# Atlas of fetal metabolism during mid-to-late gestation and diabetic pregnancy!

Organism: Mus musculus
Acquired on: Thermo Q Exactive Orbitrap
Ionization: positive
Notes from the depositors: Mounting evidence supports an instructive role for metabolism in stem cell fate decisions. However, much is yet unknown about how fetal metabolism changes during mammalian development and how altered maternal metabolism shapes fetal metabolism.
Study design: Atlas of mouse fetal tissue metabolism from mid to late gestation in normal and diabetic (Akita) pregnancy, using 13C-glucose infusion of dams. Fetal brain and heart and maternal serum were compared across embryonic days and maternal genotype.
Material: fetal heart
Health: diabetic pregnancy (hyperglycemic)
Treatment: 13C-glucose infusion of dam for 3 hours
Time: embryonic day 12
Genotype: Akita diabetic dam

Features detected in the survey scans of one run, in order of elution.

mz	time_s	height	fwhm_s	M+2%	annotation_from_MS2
261.0370	565	3.5e5	20	11
584.0891	578	3.5e5	20	25
508.0034	585	1.2e6	24	5
177.0508	591	3.6e5	17	-
278.0636	595	8.8e5	20	11
261.0371	595	5.3e5	20	11
283.0189	595	4.2e5	24	11
225.0159	595	2.9e5	20	11
203.1505	598	1.7e6	21	-
305.0978	602	4.2e5	17	-
234.0771	619	3.7e5	380	-
309.1657	623	4.1e5	20	5
613.1596	626	9.7e6	17	11
307.0834	626	1.8e6	13	-
635.1419	626	1.1e6	20	10
171.1130	626	1.1e6	33	-	C8H15N2O2+
104.0712	626	7.0e5	250	-
189.1600	636	8.5e5	20	-	C9H21N2O2+
711.1269	636	3.6e5	17	16
369.2497	643	6.1e5	23	2
179.1287	649	3.4e5	24	-
357.2496	652	1.1e6	27	2
191.1392	656	3.0e5	20	-
133.0973	663	2.9e6	24	2
116.0710	663	7.1e5	24	2	C5H10NO2+
161.1286	680	1.1e6	25	-	N-Methyllysine, C7H16N2O2 [M+H]+
246.1813	712	4.3e5	25	-	C11H24N3O3+
191.0768	723	3.0e5	31	-
147.1129	726	1.5e7	21	-
169.0948	726	1.1e6	27	-
358.2005	726	8.6e5	21	4
130.0865	726	8.1e5	21	-	C6H12NO2+
293.2182	726	3.0e5	17	-
175.1190	743	8.5e6	10	-
322.0769	750	1.8e6	20	4	C11H16NO10+
344.0587	750	6.1e5	20	3	C11H15NNaO10+
118.0866	750	4.8e5	16	-
175.1190	753	2.1e7	17	-	Arginine, C6H14N4O2 [M+H]+
176.1166	753	2.8e5	26	-
197.1010	756	2.8e5	26	-	C6H14N4NaO2+
